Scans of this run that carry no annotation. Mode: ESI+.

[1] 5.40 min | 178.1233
116.9875 0.070, 119.0487 0.087, 121.9940 0.052, 129.0015 0.087, 133.0648 0.093, 144.0535 0.087, 155.0504 0.093, 156.0085 0.110, 159.1236 0.119, 166.9435 0.052, 178.1243 1.000

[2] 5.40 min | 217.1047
97.0646 0.074, 102.9706 0.068, 135.1194 0.068, 136.0163 0.099, 139.9995 0.084, 147.9866 0.124, 149.9339 0.068, 152.9728 0.071, 155.0758 0.093, 171.0602 0.111, 193.0510 0.124, 193.1076 0.090, 194.9922 0.118, 195.0263 0.081, 197.0469 0.077, 200.0933 0.068, 212.9902 0.071, 217.1036 1.000

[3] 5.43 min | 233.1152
101.0088 0.068, 131.0029 0.075, 143.0230 0.114, 147.9893 0.042, 160.0109 0.071, 173.1077 0.071, 188.0273 0.107, 188.9879 0.091, 189.0353 0.068, 191.0341 0.114, 194.9676 0.052, 209.9871 0.104, 223.0253 0.062, 233.1152 1.000

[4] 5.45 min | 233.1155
115.9817 0.113, 125.9863 0.095, 130.9963 0.113, 146.0522 0.121, 150.9345 0.165, 151.0458 0.143, 161.0963 0.095, 162.0029 0.095, 170.9949 0.151, 184.0587 0.182, 188.9651 0.095, 191.0190 0.113, 198.0317 0.151, 199.0203 0.121, 206.9734 0.095, 210.0661 0.160, 222.9830 0.108, 233.1163 1.000

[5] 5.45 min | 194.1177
105.0700 0.045, 131.0849 0.144, 132.9881 0.067, 133.1011 0.053, 135.0431 0.048, 143.0543 0.050, 143.0837 0.105, 148.1016 0.057, 150.9382 0.074, 151.9961 0.062, 161.0936 0.055, 166.0124 0.057, 172.9911 0.057, 188.1197 0.057, 194.1191 1.000

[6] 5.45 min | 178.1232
97.9856 0.087, 98.9725 0.112, 112.0038 0.091, 116.9844 0.108, 119.0494 0.270, 136.9500 0.091, 137.0184 0.091, 143.0674 0.133, 154.9306 0.154, 159.0033 0.095, 166.9826 0.108, 167.0435 0.125, 178.1253 1.000

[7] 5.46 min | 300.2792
140.1418 0.312, 142.1555 0.067, 175.9127 0.058, 181.9822 0.058, 184.0754 0.053, 186.9856 0.067, 191.1071 0.084, 217.0275 0.055, 222.1444 0.067, 235.1630 0.070, 249.1031 0.067, 253.1282 0.067, 263.7445 0.139, 277.0262 0.055, 278.0562 0.058, 281.0036 0.082, 290.0787 0.077, 300.2796 1.000

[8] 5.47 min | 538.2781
116.9878 0.158, 148.0036 0.297, 149.0033 0.162, 245.9308 0.162, 332.1432 0.166, 351.3293 0.182, 361.9414 0.162, 395.2560 0.162, 413.2763 0.239, 482.2882 0.182, 491.3113 0.178, 498.4927 0.463, 502.2529 0.270, 503.2681 0.243, 507.5063 0.243, 520.2651 0.235, 534.9108 0.170, 538.2857 1.000

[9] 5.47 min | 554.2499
150.0215 0.099, 217.9913 0.105, 238.0652 0.088, 246.0952 0.102, 320.9926 0.094, 330.0424 0.088, 384.3411 0.099, 403.9827 0.094, 413.2499 0.096, 445.1582 0.096, 471.5568 0.108, 485.3209 0.102, 500.2141 0.102, 532.1882 0.096, 535.7146 0.096, 536.2338 0.324, 537.2260 0.102, 554.2449 1.000

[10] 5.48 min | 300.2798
140.1473 0.206, 155.0887 0.099, 166.0299 0.127, 179.1035 0.111, 189.1608 0.175, 190.0903 0.131, 193.9947 0.123, 210.1483 0.139, 242.0143 0.099, 242.0759 0.143, 245.1101 0.135, 251.0375 0.103, 257.0086 0.131, 259.0165 0.246, 263.7346 0.127, 273.0009 0.123, 277.0031 0.135, 300.2775 1.000

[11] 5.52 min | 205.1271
101.9461 0.074, 109.0659 0.083, 121.0310 0.074, 124.0101 0.128, 146.0717 0.083, 158.0130 0.074, 159.0031 0.097, 163.1163 0.080, 177.1272 0.085, 181.9932 0.071, 183.0213 0.177, 184.0563 0.120, 186.0132 0.108, 187.0511 0.077, 187.1133 0.157, 198.9886 0.071, 199.0323 0.077, 205.1280 1.000

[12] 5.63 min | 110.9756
77.9995 0.113, 81.9371 0.109, 87.0039 1.000, 93.0041 0.159, 96.0109 0.485, 97.0123 0.146, 99.0133 0.368, 110.9757 0.155

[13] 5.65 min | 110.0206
77.9967 0.423, 86.0035 0.507, 87.0024 1.000, 87.0629 0.747, 98.0175 0.465, 99.0147 0.662

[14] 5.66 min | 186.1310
98.9777 0.189, 107.0304 0.072, 113.0954 0.086, 121.0093 0.128, 144.0015 0.108, 145.1121 0.097, 146.0227 0.083, 148.0448 0.103, 155.0174 0.117, 163.0155 0.122, 163.1146 1.000, 164.0618 0.078, 165.0852 0.083, 168.9745 0.078, 171.0671 0.100, 173.9787 0.094, 176.0193 0.083, 186.1272 0.150

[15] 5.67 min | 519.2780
86.0967 0.056, 129.0977 0.077, 175.0211 0.054, 213.1221 0.064, 280.1730 0.068, 312.1898 0.085, 339.9707 0.056, 361.0372 0.085, 391.0160 0.058, 391.0633 0.073, 422.0419 0.054, 432.0897 0.070, 459.1106 0.056, 498.1889 0.075, 498.4922 0.131, 517.1698 0.066, 517.2545 0.056, 519.2766 1.000

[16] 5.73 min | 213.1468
111.1207 0.121, 133.0846 0.184, 134.9803 0.074, 145.0170 0.074, 149.9385 0.107, 168.9451 0.077, 182.0821 0.085, 187.8838 0.051, 195.0506 0.066, 203.0293 0.096, 213.1464 1.000

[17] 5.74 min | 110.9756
77.9978 0.465, 86.9899 0.257, 87.0049 1.000, 90.0083 0.169, 91.9730 0.224, 96.0111 0.377, 97.0113 0.344, 98.9972 0.180, 99.0107 0.148, 99.9464 0.148, 110.9753 0.246

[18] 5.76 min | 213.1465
98.0051 0.116, 102.9683 0.084, 106.0211 0.080, 121.1013 0.124, 149.9380 0.131, 152.9478 0.084, 154.0842 0.080, 170.9485 0.080, 177.0692 0.116, 180.0867 0.108, 180.8997 0.080, 183.0094 0.096, 191.9774 0.084, 194.9212 0.088, 194.9472 0.151, 203.0582 0.084, 209.9801 0.151, 213.1488 1.000

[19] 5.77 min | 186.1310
77.0035 0.093, 98.9782 0.245, 99.0626 0.276, 121.0669 0.097, 127.0940 0.241, 128.0354 0.093, 132.0541 0.093, 139.9976 0.103, 140.0312 0.103, 142.0353 0.121, 145.1082 0.283, 146.0204 0.107, 149.0237 0.138, 151.0224 0.097, 163.1161 1.000, 173.9799 0.148, 177.0146 0.110, 186.1307 0.483

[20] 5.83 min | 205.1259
85.0791 0.113, 98.9766 0.109, 115.0076 0.109, 121.0318 0.130, 121.9604 0.130, 137.0064 0.100, 143.9977 0.091, 144.9919 0.122, 159.9847 0.156, 177.1299 0.113, 180.1704 0.109, 181.9938 0.143, 182.0690 0.100, 183.0127 0.096, 183.0288 0.139, 187.1156 0.322, 188.1134 0.148, 205.1272 1.000

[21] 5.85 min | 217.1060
95.0157 0.136, 105.0356 0.082, 133.0680 0.086, 135.0016 0.100, 158.9956 0.075, 163.0763 0.100, 167.0418 0.082, 174.9519 0.050, 175.0285 0.071, 175.0706 0.075, 177.0269 0.079, 181.0540 0.046, 191.9725 0.075, 192.9691 0.071, 193.0178 0.096, 195.0188 0.086, 217.1021 1.000

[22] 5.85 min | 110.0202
78.0008 1.000, 92.0123 0.635, 99.0130 0.846, 99.9466 0.404, 100.0109 0.750, 106.0117 0.481

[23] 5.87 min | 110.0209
77.9990 0.209, 81.9891 0.104, 86.0067 0.440, 87.0056 0.866, 96.0103 0.492, 97.0109 0.187, 98.0153 1.000, 99.0153 0.358, 106.0145 0.172, 107.0242 0.269, 108.0195 0.202

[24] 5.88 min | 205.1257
83.0877 0.065, 87.0458 0.157, 102.9716 0.107, 137.0238 0.077, 144.9944 0.071, 145.1075 0.074, 157.0720 0.107, 163.0050 0.080, 163.0326 0.086, 163.1168 0.157, 163.1352 0.086, 165.0119 0.071, 165.1431 0.107, 171.1001 0.071, 176.9891 0.089, 187.1103 0.071, 194.9663 0.071, 205.1270 1.000

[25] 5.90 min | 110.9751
77.9963 0.177, 79.9982 0.244, 82.9954 0.252, 87.0051 1.000, 99.0134 0.832, 109.0341 0.177, 110.9758 0.403

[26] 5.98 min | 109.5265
86.0074 0.216, 87.0052 1.000, 95.0111 0.196, 96.0101 0.536, 98.0181 0.536, 99.0145 0.216, 99.9465 0.261, 100.9414 0.131, 103.0234 0.098, 107.0276 0.255

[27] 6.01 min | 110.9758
77.9997 0.358, 87.0050 1.000, 90.0094 0.224, 97.0107 0.182, 99.0180 0.182, 100.0168 0.133, 104.9962 0.158, 110.9757 0.200

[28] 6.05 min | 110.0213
77.9989 0.415, 87.0014 0.467, 98.0119 0.393, 99.0142 1.000, 99.0819 0.119

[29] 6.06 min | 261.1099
125.0341 0.049, 133.0172 0.066, 137.0963 0.088, 155.1089 0.061, 159.0012 0.203, 162.9724 0.056, 177.9440 0.051, 195.0495 0.091, 196.8567 0.061, 201.0204 0.066, 209.9507 0.056, 212.0079 0.088, 214.2159 0.118, 215.2139 0.051, 219.0260 0.054, 242.0107 0.069, 243.1591 0.061, 261.1101 1.000

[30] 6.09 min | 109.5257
78.0001 0.133, 79.0177 0.194, 87.0024 1.000, 88.0045 0.333, 89.0104 0.255, 90.9891 0.146, 96.0104 0.188, 97.0087 0.182, 106.9334 0.109

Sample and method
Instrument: maXis
Run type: pooled QC
Data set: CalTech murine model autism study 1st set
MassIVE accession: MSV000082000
